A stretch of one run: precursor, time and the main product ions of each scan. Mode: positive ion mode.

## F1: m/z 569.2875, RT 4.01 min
[85.029 10.8]; [86.097 19.1]; [130.049 17.9]; [145.098 12.3]; [164.036 11.0]; [229.157 14.2]; [566.392 12.3]; [567.324 11.2]; [567.379 10.1]; [569.288 100.0]

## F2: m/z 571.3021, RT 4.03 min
[130.051 5.7]; [162.022 6.2]; [164.036 4.2]; [211.142 4.1]; [534.219 4.3]; [552.230 4.1]; [568.794 10.3]; [569.219 4.9]; [569.284 35.1]; [571.304 100.0]

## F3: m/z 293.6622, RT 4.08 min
[193.106 26.9]; [214.106 29.2]; [223.114 48.5]; [232.122 100.0]; [241.128 46.2]; [250.138 31.0]; [253.137 35.1]; [262.144 75.4]; [270.840 29.8]; [280.151 40.9]

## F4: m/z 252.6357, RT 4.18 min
[157.066 4.8]; [177.090 4.6]; [204.088 5.3]; [214.112 8.6]; [223.115 19.4]; [232.122 15.3]; [241.127 52.9]; [243.118 4.9]; [250.132 100.0]; [251.126 11.8]

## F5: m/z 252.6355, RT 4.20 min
[147.117 12.5]; [170.078 9.3]; [182.096 17.4]; [214.113 24.5]; [217.118 15.1]; [223.119 43.0]; [232.122 24.8]; [241.129 49.2]; [250.134 100.0]; [251.124 26.0]

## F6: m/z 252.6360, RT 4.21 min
[193.036 10.8]; [196.123 13.4]; [200.110 14.5]; [214.115 20.4]; [223.118 37.5]; [232.118 46.1]; [241.126 18.0]; [250.101 11.0]; [250.132 100.0]; [251.123 13.6]

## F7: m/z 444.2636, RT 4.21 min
[311.203 13.9]; [335.234 13.4]; [353.247 52.6]; [354.251 11.7]; [371.256 100.0]; [372.261 15.6]; [389.271 20.3]; [426.761 13.9]; [427.219 11.2]; [435.255 23.6]

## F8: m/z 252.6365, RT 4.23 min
[105.068 16.4]; [191.104 15.5]; [196.100 18.1]; [214.111 31.6]; [223.118 59.9]; [232.121 16.4]; [233.128 23.0]; [241.129 47.7]; [250.132 100.0]; [251.127 39.1]

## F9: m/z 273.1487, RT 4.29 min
[223.116 26.9]; [228.140 18.6]; [232.122 40.7]; [241.127 61.4]; [250.134 100.0]; [251.153 21.7]; [253.138 15.5]; [258.129 30.3]; [259.131 30.7]; [262.143 34.5]

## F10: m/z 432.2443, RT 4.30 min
[99.056 4.5]; [109.096 5.1]; [219.075 4.1]; [231.157 5.2]; [236.098 4.2]; [275.182 8.4]; [289.186 4.8]; [293.201 5.3]; [335.191 14.2]; [432.247 100.0]

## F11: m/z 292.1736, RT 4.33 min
[168.102 37.0]; [175.034 37.0]; [210.119 74.7]; [213.109 47.9]; [241.129 100.0]; [250.134 41.8]; [258.169 46.6]; [262.140 63.7]; [272.182 39.0]; [280.152 34.9]

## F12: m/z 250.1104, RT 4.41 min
[79.052 20.8]; [126.042 21.5]; [169.022 19.2]; [171.109 20.0]; [182.052 100.0]; [187.107 20.8]; [194.044 20.0]; [204.142 20.0]; [221.105 32.3]; [245.069 21.5]

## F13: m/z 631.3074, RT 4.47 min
[182.076 24.1]; [209.131 23.5]; [241.035 17.1]; [319.246 24.1]; [329.148 28.7]; [337.251 29.0]; [355.269 21.7]; [537.275 17.4]; [629.363 16.5]; [631.303 100.0]

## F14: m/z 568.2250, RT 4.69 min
[393.212 21.3]; [411.221 49.7]; [429.234 23.1]; [430.237 14.1]; [447.241 21.2]; [448.243 10.1]; [527.197 53.6]; [528.196 15.0]; [545.208 100.0]; [546.212 11.8]

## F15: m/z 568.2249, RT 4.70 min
[393.206 9.7]; [411.221 29.9]; [412.226 8.1]; [429.231 26.7]; [430.235 8.5]; [447.242 16.6]; [527.196 66.3]; [528.199 11.4]; [545.208 100.0]; [546.212 18.2]

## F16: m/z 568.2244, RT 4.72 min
[355.264 14.3]; [393.209 22.0]; [411.218 45.2]; [429.232 28.0]; [447.242 23.7]; [527.196 52.1]; [528.199 16.3]; [545.206 100.0]; [546.204 19.2]; [547.206 10.3]

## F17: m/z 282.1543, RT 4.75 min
[97.101 81.6]; [181.000 83.6]; [206.091 65.3]; [223.087 67.3]; [234.120 75.5]; [241.127 100.0]; [257.063 71.4]; [260.190 67.3]; [263.176 71.4]; [282.151 65.3]

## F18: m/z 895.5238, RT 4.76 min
[353.249 26.7]; [355.263 85.6]; [356.266 28.6]; [371.256 49.8]; [373.272 91.7]; [374.276 23.7]; [389.269 39.3]; [407.278 100.0]; [408.283 22.8]; [799.569 17.5]

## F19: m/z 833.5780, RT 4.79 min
[335.239 20.1]; [353.247 87.1]; [355.259 23.8]; [371.256 89.7]; [372.258 23.3]; [373.269 53.3]; [389.269 65.7]; [407.279 100.0]; [408.284 31.2]; [425.291 34.8]

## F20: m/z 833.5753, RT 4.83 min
[353.247 100.0]; [354.249 23.8]; [355.259 17.8]; [371.257 84.2]; [372.263 23.6]; [373.272 29.8]; [389.270 49.6]; [407.276 33.9]; [425.289 50.0]; [426.292 15.2]

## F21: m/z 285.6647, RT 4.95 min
[178.093 13.2]; [206.117 21.2]; [215.120 38.2]; [224.125 100.0]; [233.128 54.7]; [242.135 45.0]; [251.141 65.1]; [260.147 52.7]; [263.148 24.3]; [272.156 40.7]

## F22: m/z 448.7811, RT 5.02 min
[355.265 53.6]; [373.270 20.8]; [401.254 22.3]; [409.250 19.7]; [410.262 30.8]; [419.264 22.6]; [429.231 32.6]; [437.770 22.3]; [446.270 20.8]; [447.270 100.0]

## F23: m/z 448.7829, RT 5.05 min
[355.262 100.0]; [411.221 48.6]; [419.270 43.9]; [428.267 49.1]; [428.771 30.4]; [429.225 40.2]; [437.274 57.0]; [437.780 32.3]; [447.239 88.3]; [447.275 32.7]

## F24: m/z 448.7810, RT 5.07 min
[355.263 100.0]; [356.269 47.1]; [373.275 81.0]; [374.273 43.2]; [410.256 54.3]; [418.260 40.3]; [429.237 52.1]; [436.264 38.8]; [445.228 46.8]; [447.241 70.5]

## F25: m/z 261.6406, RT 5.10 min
[98.089 9.8]; [105.065 6.1]; [161.098 8.6]; [164.088 7.4]; [223.114 30.1]; [232.119 18.9]; [241.128 100.0]; [242.128 7.6]; [250.131 21.1]; [259.141 11.5]

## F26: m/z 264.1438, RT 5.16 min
[195.090 17.9]; [214.111 33.8]; [223.115 57.7]; [224.123 19.9]; [232.120 46.6]; [233.127 26.0]; [234.141 17.1]; [241.128 100.0]; [250.133 33.0]; [253.132 20.7]

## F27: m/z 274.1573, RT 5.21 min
[81.069 22.1]; [135.114 22.1]; [150.070 15.7]; [173.091 16.6]; [206.114 15.3]; [215.112 27.2]; [224.127 100.0]; [233.133 24.7]; [263.151 59.1]; [272.150 20.4]

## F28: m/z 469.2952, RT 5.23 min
[355.262 14.4]; [429.232 22.5]; [437.274 40.9]; [437.777 19.4]; [446.280 100.0]; [446.781 39.8]; [447.242 57.2]; [448.243 14.9]; [448.778 14.2]; [465.252 13.8]

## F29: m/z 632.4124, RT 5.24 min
[161.131 4.6]; [355.263 11.5]; [373.274 8.8]; [391.289 5.3]; [429.233 15.9]; [447.242 20.1]; [448.246 8.7]; [465.249 8.5]; [614.397 4.6]; [632.414 100.0]

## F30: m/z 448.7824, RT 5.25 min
[355.263 28.0]; [419.260 27.4]; [428.766 14.9]; [429.234 21.5]; [436.266 26.8]; [437.272 65.0]; [437.776 25.3]; [446.279 100.0]; [446.780 46.3]; [447.242 63.1]

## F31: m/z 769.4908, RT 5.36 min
[123.115 4.6]; [147.116 4.2]; [279.232 100.0]; [280.235 21.0]; [337.257 5.1]; [355.264 15.4]; [371.266 4.5]; [373.272 7.4]; [374.278 6.5]; [391.280 5.4]

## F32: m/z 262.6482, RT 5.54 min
[170.079 20.0]; [183.086 23.6]; [206.114 35.0]; [215.121 26.7]; [223.118 15.4]; [224.126 100.0]; [233.130 51.5]; [241.123 20.5]; [242.137 81.7]; [254.147 49.2]

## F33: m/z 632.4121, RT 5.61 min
[355.263 100.0]; [356.265 22.1]; [373.276 27.0]; [429.233 24.2]; [447.242 33.9]; [465.252 49.2]; [466.253 16.5]; [623.404 17.5]; [623.910 15.5]; [632.411 58.6]

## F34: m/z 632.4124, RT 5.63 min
[355.264 100.0]; [356.265 30.3]; [373.275 24.0]; [447.242 27.4]; [448.245 13.3]; [465.253 48.0]; [466.253 15.7]; [483.262 12.8]; [623.408 18.2]; [632.416 35.4]

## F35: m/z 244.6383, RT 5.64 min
[81.068 3.4]; [170.080 3.4]; [215.120 5.5]; [224.124 29.1]; [233.128 65.5]; [234.132 4.1]; [242.136 100.0]; [243.133 3.5]

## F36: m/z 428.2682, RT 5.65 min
[213.163 8.7]; [245.152 7.6]; [355.262 100.0]; [356.266 21.2]; [373.273 25.8]; [374.277 12.0]; [393.209 9.5]; [410.261 9.8]; [411.219 14.0]; [428.269 19.4]

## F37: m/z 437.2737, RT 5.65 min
[161.134 21.2]; [239.185 24.9]; [335.186 44.5]; [355.260 100.0]; [356.156 18.4]; [356.264 57.1]; [409.185 25.3]; [409.234 19.6]; [418.250 26.1]; [435.269 19.6]

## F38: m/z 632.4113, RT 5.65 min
[355.263 100.0]; [356.266 32.8]; [373.272 38.9]; [411.218 18.4]; [429.230 21.6]; [447.242 30.3]; [465.251 51.3]; [466.256 20.8]; [623.906 19.3]; [632.413 73.6]

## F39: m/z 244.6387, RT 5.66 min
[197.105 3.3]; [215.118 11.8]; [224.125 35.8]; [233.130 72.9]; [234.128 3.4]; [242.135 100.0]; [243.123 3.2]

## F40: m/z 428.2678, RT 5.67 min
[213.165 7.5]; [355.263 100.0]; [356.267 27.0]; [373.273 37.8]; [374.278 10.6]; [401.254 8.0]; [410.256 8.2]; [411.219 19.2]; [426.320 6.3]; [428.269 16.2]

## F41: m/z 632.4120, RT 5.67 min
[355.264 100.0]; [356.265 26.6]; [373.273 24.0]; [393.211 11.3]; [411.221 15.9]; [447.244 24.6]; [465.253 62.5]; [483.265 12.7]; [623.404 13.3]; [632.416 61.4]

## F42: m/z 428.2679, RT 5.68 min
[355.263 100.0]; [356.267 25.5]; [357.271 6.5]; [373.273 45.7]; [374.273 8.5]; [393.208 11.7]; [410.760 7.3]; [411.220 10.0]; [426.320 10.3]; [428.271 19.4]

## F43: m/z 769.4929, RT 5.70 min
[213.162 5.8]; [227.177 6.8]; [279.229 30.6]; [337.250 5.5]; [355.261 100.0]; [356.265 22.4]; [357.277 5.2]; [373.274 48.7]; [374.277 18.3]; [391.282 10.8]

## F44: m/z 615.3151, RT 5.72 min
[202.080 45.6]; [203.085 21.1]; [313.153 90.8]; [325.152 47.9]; [326.154 21.1]; [449.261 18.0]; [613.268 21.4]; [613.305 26.9]; [613.374 23.1]; [615.322 100.0]

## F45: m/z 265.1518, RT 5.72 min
[170.080 11.1]; [215.122 53.7]; [217.074 10.4]; [224.124 67.6]; [225.126 11.3]; [233.131 84.2]; [234.135 13.6]; [242.135 100.0]; [245.138 10.2]; [263.153 16.6]

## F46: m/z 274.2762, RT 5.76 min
[121.104 7.1]; [139.084 8.3]; [143.061 7.9]; [147.814 7.7]; [172.977 7.3]; [220.141 8.3]; [241.123 8.5]; [242.136 12.1]; [254.246 7.1]; [274.274 100.0]

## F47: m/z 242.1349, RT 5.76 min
[149.066 14.9]; [165.164 11.1]; [179.071 10.8]; [194.096 12.2]; [206.111 16.3]; [207.960 10.8]; [213.156 9.7]; [224.127 24.0]; [233.133 100.0]; [242.137 87.2]

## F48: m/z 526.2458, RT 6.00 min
[197.079 100.0]; [237.087 13.1]; [263.128 13.4]; [276.126 18.7]; [285.154 15.6]; [401.232 30.7]; [441.178 13.4]; [446.053 14.8]; [523.279 14.5]; [526.248 46.3]

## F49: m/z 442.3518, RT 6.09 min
[83.085 6.1]; [85.031 14.2]; [95.086 5.3]; [144.100 10.1]; [185.080 5.3]; [204.179 5.6]; [271.161 6.4]; [317.204 5.9]; [387.203 5.5]; [442.356 100.0]

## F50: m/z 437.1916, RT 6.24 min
[101.066 16.4]; [159.122 12.2]; [195.011 21.0]; [203.136 17.6]; [270.972 16.0]; [353.251 16.8]; [392.721 13.7]; [399.309 17.6]; [417.302 22.9]; [437.191 100.0]

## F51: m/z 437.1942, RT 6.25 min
[133.101 25.3]; [135.116 19.0]; [161.135 32.6]; [198.106 17.7]; [381.302 19.0]; [399.288 30.3]; [400.285 18.1]; [417.296 38.0]; [435.202 34.8]; [437.194 100.0]

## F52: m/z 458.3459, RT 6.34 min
[119.084 10.1]; [174.140 9.6]; [187.150 11.3]; [260.933 12.4]; [317.925 10.7]; [353.269 10.7]; [370.272 10.7]; [414.269 15.2]; [434.231 9.9]; [458.343 100.0]

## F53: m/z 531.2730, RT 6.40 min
[91.055 3.9]; [118.085 6.8]; [119.085 100.0]; [120.089 14.5]; [133.064 14.5]; [135.080 7.2]; [263.131 15.9]; [397.199 9.8]; [415.208 5.4]; [531.275 25.5]

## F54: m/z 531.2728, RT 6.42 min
[118.087 10.9]; [119.085 100.0]; [120.089 6.6]; [133.063 15.3]; [263.129 8.3]; [281.137 4.2]; [352.064 4.4]; [353.242 7.8]; [453.215 4.2]; [531.272 11.7]

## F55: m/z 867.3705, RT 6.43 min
[437.193 7.8]; [453.166 100.0]; [454.171 25.9]; [455.168 12.8]

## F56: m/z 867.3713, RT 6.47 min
[437.195 13.2]; [453.169 100.0]; [454.173 24.2]; [455.170 9.2]

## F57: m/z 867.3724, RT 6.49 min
[437.194 25.2]; [438.186 4.7]; [453.166 100.0]; [454.068 4.2]; [454.171 29.2]; [455.162 6.1]; [456.179 4.3]

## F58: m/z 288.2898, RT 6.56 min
[169.022 9.0]; [240.274 16.0]; [241.271 10.3]; [252.266 14.5]; [269.264 8.8]; [270.279 27.4]; [271.278 13.6]; [272.284 8.8]; [277.152 7.9]; [288.292 100.0]

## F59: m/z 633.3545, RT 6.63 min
[119.084 8.1]; [147.116 8.6]; [285.231 6.8]; [318.300 32.7]; [330.178 16.2]; [435.203 9.5]; [615.329 6.4]; [630.389 9.0]; [631.007 8.0]; [633.356 100.0]

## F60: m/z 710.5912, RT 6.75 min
[282.280 3.6]; [300.290 12.1]; [318.300 100.0]; [319.302 17.4]; [321.221 3.5]; [339.218 3.6]

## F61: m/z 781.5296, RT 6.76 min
[123.116 7.0]; [161.142 5.9]; [243.206 4.8]; [261.223 8.1]; [307.262 100.0]; [308.267 24.9]; [339.266 5.6]; [357.280 60.3]; [358.282 14.2]; [375.287 10.5]

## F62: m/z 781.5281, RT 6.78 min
[137.133 5.2]; [167.105 4.9]; [243.214 7.8]; [307.264 100.0]; [308.266 20.9]; [309.272 4.3]; [357.278 60.1]; [358.284 12.2]; [375.289 9.5]; [767.576 5.6]

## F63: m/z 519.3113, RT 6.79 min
[126.020 11.5]; [252.271 25.5]; [264.269 72.6]; [265.271 30.7]; [282.277 23.5]; [449.255 17.3]; [501.297 100.0]; [502.250 13.3]; [516.333 11.9]; [517.348 42.0]

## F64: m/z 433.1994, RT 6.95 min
[119.085 7.2]; [171.112 7.9]; [188.157 5.7]; [213.106 6.1]; [345.242 6.0]; [369.237 16.6]; [385.206 7.1]; [430.740 5.4]; [431.279 7.3]; [433.198 100.0]

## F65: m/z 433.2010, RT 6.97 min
[125.940 8.4]; [285.181 7.7]; [321.206 9.6]; [323.198 17.9]; [345.232 8.8]; [369.239 20.3]; [370.243 18.2]; [399.284 8.4]; [399.323 7.5]; [433.202 100.0]

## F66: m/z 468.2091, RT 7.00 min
[325.273 30.8]; [335.190 30.3]; [363.218 35.1]; [381.228 46.1]; [382.238 37.0]; [399.240 60.1]; [430.314 59.1]; [445.190 100.0]; [463.206 37.5]; [466.337 29.8]

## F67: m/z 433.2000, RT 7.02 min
[134.104 17.8]; [192.960 13.6]; [221.155 19.9]; [323.193 15.4]; [368.864 14.3]; [369.239 19.2]; [373.114 17.5]; [393.280 17.5]; [431.275 15.7]; [433.202 100.0]

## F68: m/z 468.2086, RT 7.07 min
[325.279 16.8]; [327.259 13.4]; [335.190 32.2]; [353.197 19.5]; [381.235 100.0]; [399.245 44.3]; [430.310 13.4]; [445.191 59.4]; [463.200 38.6]; [466.284 23.2]

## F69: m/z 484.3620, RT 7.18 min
[79.054 6.6]; [83.085 5.9]; [85.027 7.3]; [133.104 9.0]; [135.115 8.8]; [147.116 8.7]; [277.220 11.1]; [469.288 6.4]; [482.322 11.6]; [484.359 100.0]

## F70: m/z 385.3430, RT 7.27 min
[84.079 23.9]; [98.973 12.6]; [125.092 10.2]; [129.091 11.9]; [143.074 12.3]; [215.131 10.9]; [301.041 11.6]; [327.251 15.4]; [383.280 14.3]; [385.345 100.0]

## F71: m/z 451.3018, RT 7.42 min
[76.021 6.7]; [81.071 4.1]; [179.049 7.3]; [216.065 3.9]; [228.977 5.0]; [282.276 7.8]; [313.273 100.0]; [314.279 13.8]; [393.234 6.9]; [436.283 26.9]

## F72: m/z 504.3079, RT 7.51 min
[159.107 18.1]; [184.075 35.1]; [337.276 23.0]; [339.285 42.7]; [353.201 16.9]; [361.252 21.4]; [363.293 28.6]; [501.318 48.0]; [502.285 83.1]; [504.312 100.0]

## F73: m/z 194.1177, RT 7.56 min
[81.069 5.4]; [127.077 7.4]; [135.043 29.6]; [144.981 13.2]; [186.934 10.5]; [194.120 100.0]

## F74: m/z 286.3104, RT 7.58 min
[82.070 11.2]; [83.087 11.6]; [181.906 19.4]; [194.979 13.8]; [223.062 13.1]; [268.144 12.3]; [268.301 63.0]; [279.164 12.3]; [284.688 15.7]; [286.312 100.0]

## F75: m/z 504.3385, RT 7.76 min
[104.108 29.6]; [365.310 28.0]; [443.257 44.4]; [444.259 20.2]; [445.266 24.6]; [446.268 23.2]; [501.326 27.3]; [501.357 43.4]; [502.322 100.0]; [504.334 77.8]

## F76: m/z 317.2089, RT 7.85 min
[108.088 12.6]; [113.097 9.8]; [116.870 10.2]; [158.074 8.6]; [256.169 8.3]; [275.168 8.9]; [283.107 10.2]; [283.925 10.2]; [307.144 10.2]; [317.208 100.0]

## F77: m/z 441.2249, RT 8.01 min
[131.005 3.2]; [145.101 3.1]; [160.077 3.1]; [184.074 3.8]; [252.993 3.8]; [310.124 3.5]; [438.297 6.6]; [438.362 4.8]; [439.357 3.6]; [441.221 100.0]

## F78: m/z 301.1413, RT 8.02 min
[97.063 8.5]; [119.084 14.1]; [135.114 8.2]; [161.132 10.7]; [247.033 12.6]; [249.150 11.3]; [281.237 12.0]; [282.276 13.2]; [299.127 9.4]; [301.140 100.0]

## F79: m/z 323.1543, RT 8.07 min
[189.121 10.1]; [228.943 8.7]; [244.100 11.7]; [277.147 17.8]; [282.163 8.9]; [295.161 100.0]; [296.164 36.2]; [303.200 12.1]; [305.277 9.8]; [321.233 18.8]

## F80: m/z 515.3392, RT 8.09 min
[277.152 18.7]; [295.158 100.0]; [296.161 32.7]; [313.168 10.8]; [337.259 9.4]; [340.291 31.6]; [371.296 8.3]; [485.998 11.5]; [513.366 8.5]; [513.419 11.3]

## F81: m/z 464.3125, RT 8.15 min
[82.080 12.0]; [107.092 12.0]; [151.150 14.2]; [155.013 21.9]; [292.299 23.5]; [327.292 11.7]; [390.279 13.9]; [452.322 10.8]; [461.360 16.4]; [464.306 100.0]

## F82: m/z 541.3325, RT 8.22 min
[191.181 3.6]; [264.157 3.8]; [286.953 4.4]; [341.302 4.2]; [398.710 3.7]; [498.494 8.8]; [538.335 6.2]; [539.350 4.5]; [539.431 10.6]; [541.334 100.0]

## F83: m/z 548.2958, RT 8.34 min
[179.061 13.5]; [205.190 19.4]; [277.244 13.9]; [341.305 14.9]; [443.253 21.9]; [461.267 22.9]; [462.271 20.8]; [487.285 15.6]; [546.350 43.4]; [548.300 100.0]

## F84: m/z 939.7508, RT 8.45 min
[321.211 11.6]; [339.220 47.9]; [340.221 8.0]; [345.236 14.4]; [357.231 49.7]; [358.233 6.1]; [375.245 23.0]; [639.486 100.0]; [640.492 35.8]; [641.491 10.1]

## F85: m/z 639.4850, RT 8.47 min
[313.272 7.1]; [321.210 29.6]; [337.235 4.4]; [339.221 61.4]; [340.225 12.8]; [357.233 83.9]; [358.232 20.1]; [375.240 39.8]; [636.328 4.8]; [639.487 100.0]

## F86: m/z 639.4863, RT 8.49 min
[321.211 24.5]; [339.220 61.1]; [340.222 23.4]; [345.240 8.1]; [357.231 55.2]; [375.244 34.4]; [377.248 5.8]; [490.267 7.1]; [636.432 7.1]; [639.488 100.0]

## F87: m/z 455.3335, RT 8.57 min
[102.062 8.0]; [115.037 16.8]; [173.121 7.5]; [247.113 7.8]; [304.166 12.6]; [418.299 7.5]; [426.204 7.8]; [438.834 7.8]; [453.261 9.1]; [455.334 100.0]

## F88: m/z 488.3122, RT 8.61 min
[176.993 17.9]; [348.074 14.9]; [445.270 55.5]; [446.274 13.2]; [470.282 11.7]; [473.351 15.2]; [479.256 10.9]; [485.287 10.7]; [485.329 11.2]; [488.307 100.0]

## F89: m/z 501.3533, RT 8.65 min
[91.076 4.8]; [149.132 4.8]; [219.143 4.8]; [264.235 4.6]; [297.252 6.4]; [304.190 8.0]; [309.996 4.8]; [478.172 5.1]; [482.399 5.0]; [501.354 100.0]

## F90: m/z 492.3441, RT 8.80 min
[91.053 10.7]; [97.087 11.0]; [157.099 10.7]; [174.115 11.9]; [309.224 12.5]; [320.331 42.7]; [338.341 13.4]; [359.266 11.6]; [446.266 11.0]; [492.350 100.0]

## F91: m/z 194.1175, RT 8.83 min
[135.042 22.4]; [161.994 11.4]; [194.120 100.0]

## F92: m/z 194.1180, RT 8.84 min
[93.882 14.5]; [126.991 9.5]; [131.921 5.7]; [135.045 19.4]; [136.044 9.5]; [153.933 13.3]; [167.017 11.8]; [194.115 100.0]

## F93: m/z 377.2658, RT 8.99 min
[167.026 10.2]; [299.180 8.4]; [331.208 10.8]; [334.883 8.4]; [336.729 11.1]; [361.277 12.0]; [365.445 9.9]; [374.765 15.7]; [375.257 8.1]; [377.265 100.0]

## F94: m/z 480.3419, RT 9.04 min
[187.118 13.3]; [187.151 18.1]; [243.061 16.1]; [278.888 13.7]; [308.325 33.3]; [456.168 14.5]; [462.328 16.5]; [476.251 15.7]; [477.346 13.7]; [480.344 100.0]

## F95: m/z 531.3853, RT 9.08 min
[113.984 14.1]; [139.069 14.1]; [337.215 23.0]; [388.434 14.1]; [393.238 18.6]; [398.260 14.5]; [471.248 15.2]; [529.357 53.2]; [529.426 25.7]; [531.380 100.0]

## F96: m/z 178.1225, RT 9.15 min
[119.051 10.7]; [128.950 7.1]; [129.105 8.8]; [136.926 5.5]; [149.948 3.3]; [154.946 8.8]; [167.023 5.5]; [178.125 100.0]

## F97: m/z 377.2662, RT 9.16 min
[81.070 18.3]; [161.105 14.9]; [193.017 12.6]; [243.152 15.3]; [303.180 12.2]; [337.245 10.7]; [341.189 13.0]; [375.204 9.9]; [375.268 20.2]; [377.265 100.0]

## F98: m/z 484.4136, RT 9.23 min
[194.117 3.6]; [208.127 4.4]; [209.135 4.9]; [222.155 4.8]; [229.058 3.5]; [235.244 3.8]; [465.345 5.2]; [481.383 4.8]; [482.399 33.2]; [484.414 100.0]

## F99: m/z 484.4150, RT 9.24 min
[143.077 4.2]; [146.112 3.3]; [196.131 3.9]; [206.110 5.9]; [208.133 4.3]; [209.132 2.8]; [360.190 2.9]; [474.367 3.3]; [482.396 30.5]; [484.413 100.0]

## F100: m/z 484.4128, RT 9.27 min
[196.137 7.6]; [206.123 5.9]; [208.135 4.4]; [209.131 3.1]; [220.132 3.4]; [339.945 3.5]; [382.306 3.2]; [481.379 5.6]; [482.401 18.5]; [484.415 100.0]

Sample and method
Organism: Mus musculus
Mass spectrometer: maXis
Preparation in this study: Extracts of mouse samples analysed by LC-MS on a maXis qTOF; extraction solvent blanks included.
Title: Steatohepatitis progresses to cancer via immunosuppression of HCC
